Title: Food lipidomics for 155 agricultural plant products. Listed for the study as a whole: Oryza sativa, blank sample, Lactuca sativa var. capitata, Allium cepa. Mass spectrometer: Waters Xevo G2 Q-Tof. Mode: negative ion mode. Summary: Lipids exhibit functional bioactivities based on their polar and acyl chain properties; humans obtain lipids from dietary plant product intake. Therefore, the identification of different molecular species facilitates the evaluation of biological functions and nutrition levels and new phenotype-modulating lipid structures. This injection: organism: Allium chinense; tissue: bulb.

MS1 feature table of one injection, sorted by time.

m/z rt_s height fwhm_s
255.827 3 6.1e2 3
132.871 3 2.5e2 2
143.868 4 3.2e2 2
299.008 4 2.4e2 2
313.057 4 2.4e2 2
320.722 4 6.0e2 3
141.870 5 3.8e2 3
164.840 5 2.1e2 4
189.867 5 2.0e2 2
210.952 5 5.2e2 2
189.859 6 2.0e2 3
132.865 6 4.1e2 1
134.868 6 3.2e2 4
107.026 6 3.1e2 3
341.045 6 2.0e2 3
132.871 6 4.3e2 1
162.837 7 6.3e2 1
195.904 7 2.7e2 2
324.718 7 2.8e2 3
259.815 7 2.1e2 2
210.948 7 4.6e2 6
261.893 7 4.6e2 1
263.892 8 4.5e2 2
100.933 8 5.3e2 2
148.050 8 2.0e2 3
178.973 8 3.9e2 2
187.866 8 4.8e2 1
144.882 8 4.3e2 3
123.057 8 2.2e2 4
303.941 9 4.9e2 2
339.915 9 2.9e2 1
141.868 9 2.2e2 2
257.823 9 4.2e2 1
160.842 9 4.3e2 1
189.858 9 3.7e2 2
199.806 10 4.6e2 7
261.893 10 3.4e2 3
324.722 10 2.9e2 2
130.040 10 3.9e2 2
142.886 10 3.1e2 1
259.821 10 2.8e2 2
148.053 10 2.4e2 3
162.843 11 4.2e2 3
187.861 11 5.8e2 2
136.051 11 5.2e2 2
134.863 11 5.4e2 1
210.954 11 4.5e2 3
257.818 12 5.4e2 2
255.819 12 5.7e2 2
187.868 12 2.7e2 3
122.036 12 2.1e2 2
182.835 12 3.2e2 1
299.862 12 2.0e2 2
322.713 12 6.9e2 10
144.878 13 4.6e2 3
132.869 13 2.6e2 2
320.713 13 4.2e2 3
125.873 13 3.5e2 2
142.882 13 2.7e2 2
206.974 13 3.6e2 5
256.830 14 5.0e2 2
215.029 14 4.7e2 1
121.040 14 1.9e2 2
298.993 14 3.1e2 2
195.937 14 3.0e2 3
143.038 15 6.9e2 3
406.116 15 3.2e2 2
180.973 15 2.7e2 2
138.990 15 3.4e2 2
106.041 15 3.0e2 4
265.953 15 2.2e2 2
314.991 15 2.0e2 2
366.108 15 5.2e2 2
503.143 15 5.0e2 2
107.025 15 2.2e2 5
164.072 16 7.0e2 3
297.806 16 3.4e2 2
447.136 16 2.5e2 3
323.820 16 2.5e2 3
221.817 16 2.2e2 2
180.067 17 6.6e2 4
186.038 17 5.6e2 1
174.023 17 4.1e2 2
137.035 17 4.0e2 2
149.045 17 3.0e2 2
340.842 17 2.7e2 2
146.938 17 2.4e2 3
356.104 17 1.9e2 2
338.843 17 4.5e2 2
270.914 17 2.8e2 2
131.033 17 2.6e2 2
213.052 17 2.4e2 2
142.884 17 3.5e2 3
175.025 17 3.3e2 2
135.045 17 3.0e2 2
236.843 17 2.8e2 3
223.811 17 2.0e2 5
257.085 18 3.9e2 2
215.033 18 3.1e2 2
143.035 18 3.2e2 1
282.848 18 3.3e2 1
150.022 18 2.5e2 5
359.110 18 2.5e2 5
404.108 19 6.8e2 2
158.975 19 6.2e2 2
174.953 19 3.2e2 2
144.883 19 3.8e2 3
137.007 19 2.0e2 3
221.813 19 1.9e2 2
342.136 20 2.4e2 2
134.037 20 2.4e2 3
132.869 20 2.9e2 1
142.884 20 2.4e2 6
249.005 20 4.0e2 2
665.300 20 2.3e2 2
107.026 21 3.2e2 5
255.825 21 5.1e2 3
100.935 21 4.9e2 2
252.998 21 3.9e2 2
178.979 21 5.9e2 3
257.817 21 5.4e2 2
199.808 22 5.5e2 4
199.804 22 6.1e2 4
153.020 22 4.0e2 2
141.866 22 2.9e2 2
263.888 22 2.4e2 3
148.055 23 2.2e2 3
142.041 23 3.1e2 2
320.721 23 2.4e2 2
158.976 23 4.8e2 1
249.012 23 3.5e2 2
313.109 23 3.7e2 3
143.863 24 2.8e2 2
210.950 24 6.9e2 6
341.052 24 3.0e2 2
121.041 24 2.3e2 3
324.001 24 5.1e2 1
207.919 24 3.2e2 2
160.952 24 2.6e2 2
136.865 24 2.5e2 3
163.929 24 2.2e2 3
134.865 25 5.8e2 4
252.999 25 5.0e2 1
182.920 25 4.8e2 2
134.989 25 3.1e2 1
135.904 25 2.0e2 2
126.886 25 2.0e2 2
239.906 25 1.9e2 2
256.959 25 4.4e2 2
128.877 25 3.1e2 2
185.889 25 2.6e2 2
137.009 25 1.8e2 1
127.021 26 4.3e2 3
197.887 26 2.9e2 3
189.857 26 5.1e2 2
132.870 26 4.4e2 3
141.867 26 4.2e2 2
214.882 26 4.0e2 2
180.973 26 3.2e2 3
180.838 26 5.7e2 3
214.876 26 4.7e2 3
214.889 26 2.1e2 2
341.048 27 4.5e2 5
303.943 27 3.2e2 5
295.046 27 4.7e2 2
121.041 27 2.4e2 2
170.873 27 3.6e2 2
164.838 27 1.9e2 3
252.993 28 3.0e2 4
106.044 28 3.3e2 1
297.870 28 2.4e2 3
127.871 29 2.1e2 4
320.713 29 4.0e2 2
125.872 29 5.4e2 1
153.019 29 3.5e2 2
169.875 29 2.1e2 3
162.841 30 4.3e2 4
199.803 30 3.9e2 3
339.913 30 2.3e2 2
134.035 30 3.0e2 4
127.020 30 2.9e2 3
158.974 30 2.0e2 2
305.938 30 3.6e2 1
153.016 31 3.1e2 1
217.858 31 4.1e2 3
263.891 31 2.4e2 2
179.843 31 5.9e2 2
144.884 31 4.0e2 2
257.819 31 5.7e2 5
160.840 31 5.2e2 3
107.027 32 2.8e2 2
324.709 32 2.0e2 2
148.049 32 2.3e2 3
142.882 32 2.5e2 2
199.806 32 6.1e2 5
303.943 33 6.7e2 1
199.938 33 2.4e2 1
132.869 33 2.2e2 4
162.838 33 4.3e2 3
134.868 33 3.3e2 1
125.875 33 2.6e2 1
263.893 33 3.5e2 2
223.842 33 2.6e2 2
145.053 33 2.3e2 2
121.040 34 2.2e2 2
257.821 34 6.4e2 3
123.057 34 2.6e2 3
137.013 34 2.5e2 3
148.053 34 2.5e2 2
299.870 34 2.2e2 3
210.952 35 6.4e2 7
178.980 35 4.5e2 4
144.881 35 3.4e2 6
339.924 35 3.2e2 2
189.859 35 2.3e2 2
182.838 35 4.2e2 2
134.865 35 2.6e2 2
341.058 35 2.4e2 3
303.938 36 4.3e2 4
107.024 36 2.8e2 2
125.873 36 2.8e2 2
210.947 36 2.6e2 2
160.840 36 2.1e2 2
111.008 36 2.0e2 3
101.936 36 1.9e2 2
142.883 37 4.0e2 3
305.936 37 2.9e2 2
187.859 37 2.3e2 3
136.053 37 1.8e2 3
141.866 37 3.7e2 3
341.050 37 2.2e2 2
132.864 38 3.4e2 2
261.897 38 3.4e2 2
263.892 38 3.1e2 3
313.050 38 2.9e2 2
143.867 38 1.9e2 4
320.716 39 6.3e2 6
162.838 39 5.7e2 2
100.934 39 4.8e2 2
160.843 39 4.6e2 1
132.868 39 3.3e2 3
144.883 39 6.4e2 1
259.811 40 2.5e2 2
339.916 40 6.5e2 2
236.108 40 2.4e2 2
125.870 41 3.0e2 3
107.025 41 2.7e2 1
130.039 41 1.9e2 2
261.892 41 6.1e2 6
148.050 41 4.5e2 2
123.056 41 1.9e2 2
207.840 41 1.8e2 1
182.960 41 2.7e2 2
119.026 41 2.3e2 3
199.805 42 5.4e2 4
322.716 42 4.3e2 4
305.935 42 6.6e2 1
223.841 42 5.8e2 2
160.841 42 4.3e2 3
158.975 42 2.6e2 4
902.445 42 2.5e2 5
341.048 42 2.5e2 4
125.876 43 3.2e2 4
137.010 43 3.2e2 2
102.950 43 2.1e2 4
134.867 43 1.9e2 4
901.440 44 3.2e2 2
178.975 44 2.1e2 2
121.043 44 3.4e2 2
143.864 44 2.3e2 3
127.869 45 3.1e2 5
206.967 45 1.8e2 2
187.863 45 3.9e2 4
107.025 45 3.7e2 2
293.176 45 6.9e2 5
182.838 45 2.2e2 3
199.802 46 5.3e2 1
116.928 46 3.6e2 1
303.935 46 3.1e2 2
223.838 46 3.1e2 4
341.046 46 2.8e2 2
189.860 46 2.8e2 3
191.023 46 2.2e2 4
157.050 46 2.5e2 2
322.718 46 4.5e2 2
324.716 46 3.4e2 1
178.974 46 1.9e2 2
123.057 47 2.5e2 4
137.012 47 1.8e2 2
901.443 47 5.4e2 2
210.955 47 4.9e2 2
320.718 47 4.4e2 2
261.891 47 6.1e2 1
134.035 48 2.3e2 2
210.951 48 4.9e2 2
162.840 48 5.5e2 2
341.050 49 3.5e2 2
101.932 49 3.0e2 3
293.174 49 2.4e2 1
187.864 49 2.1e2 2
116.027 49 1.9e2 5
206.977 49 5.1e2 2
320.714 49 4.3e2 2
136.052 49 2.9e2 3
143.865 49 2.3e2 3
100.934 50 6.5e2 5
137.011 50 3.5e2 3
127.868 50 2.4e2 2
259.814 50 5.3e2 2
322.713 50 4.4e2 3
125.873 50 3.5e2 4
144.879 50 2.7e2 2
223.840 50 2.1e2 2
141.868 51 3.9e2 2
109.044 51 2.6e2 3
341.915 51 2.4e2 2
134.864 51 4.9e2 2
322.718 51 4.6e2 3
207.835 51 2.5e2 2
106.042 51 2.0e2 3
178.979 52 3.5e2 2
158.978 52 4.4e2 1
320.718 52 5.2e2 4
157.044 52 2.0e2 2
158.974 53 3.8e2 1
144.881 53 3.2e2 3
210.956 53 1.9e2 2
144.924 53 2.3e2 2
132.870 54 2.4e2 1
263.890 54 6.6e2 3
322.714 54 4.8e2 2
119.026 54 3.3e2 2
127.870 54 2.5e2 1
303.942 55 6.0e2 3
130.042 55 3.0e2 2
137.006 55 2.2e2 2
265.143 55 2.6e2 2
191.017 55 5.9e2 1
376.256 55 4.4e2 1
160.844 56 4.3e2 5
189.858 56 1.8e2 3
199.803 56 4.6e2 7
158.977 56 4.2e2 2
134.862 56 2.6e2 2
136.052 56 6.2e2 2
261.892 56 5.0e2 4
263.894 57 5.4e2 4
160.840 57 3.8e2 2
257.818 57 6.3e2 2
324.713 57 2.2e2 2
123.057 57 2.1e2 2
210.951 57 4.8e2 2
206.975 57 3.3e2 2
142.045 57 2.4e2 2
320.720 58 3.9e2 3
178.976 58 2.8e2 2
341.053 58 4.0e2 3
318.719 58 3.8e2 1
341.913 58 3.4e2 3
169.877 58 4.9e2 2
102.948 59 4.6e2 2
134.034 59 3.5e2 1
223.838 59 4.3e2 2
339.923 59 2.7e2 2
106.046 59 1.9e2 3
207.835 59 3.9e2 2
191.019 60 4.4e2 2
263.888 60 3.2e2 4
322.718 60 4.5e2 2
239.064 60 3.2e2 2
178.977 60 4.9e2 4
324.707 61 2.3e2 2
299.867 61 3.7e2 4
341.049 61 3.6e2 4
223.837 61 2.0e2 1
263.893 61 4.9e2 2
168.991 61 4.0e2 2
299.870 61 3.0e2 2
261.892 62 5.1e2 2
141.867 62 2.4e2 2
127.870 62 5.2e2 1
107.021 62 2.1e2 3
322.714 62 5.5e2 3
257.817 62 6.6e2 3
121.040 63 2.8e2 6
109.039 63 5.0e2 3
160.841 63 3.9e2 4
191.020 63 1.8e2 2
297.868 64 2.3e2 1
148.053 64 2.2e2 3
187.864 64 4.2e2 3
162.842 64 3.7e2 2
318.717 64 2.2e2 4
210.951 65 5.8e2 2
115.007 65 4.0e2 2
125.875 65 3.2e2 3
201.804 65 2.2e2 2
157.049 65 1.8e2 2
252.999 66 3.0e2 1
206.972 66 1.9e2 2
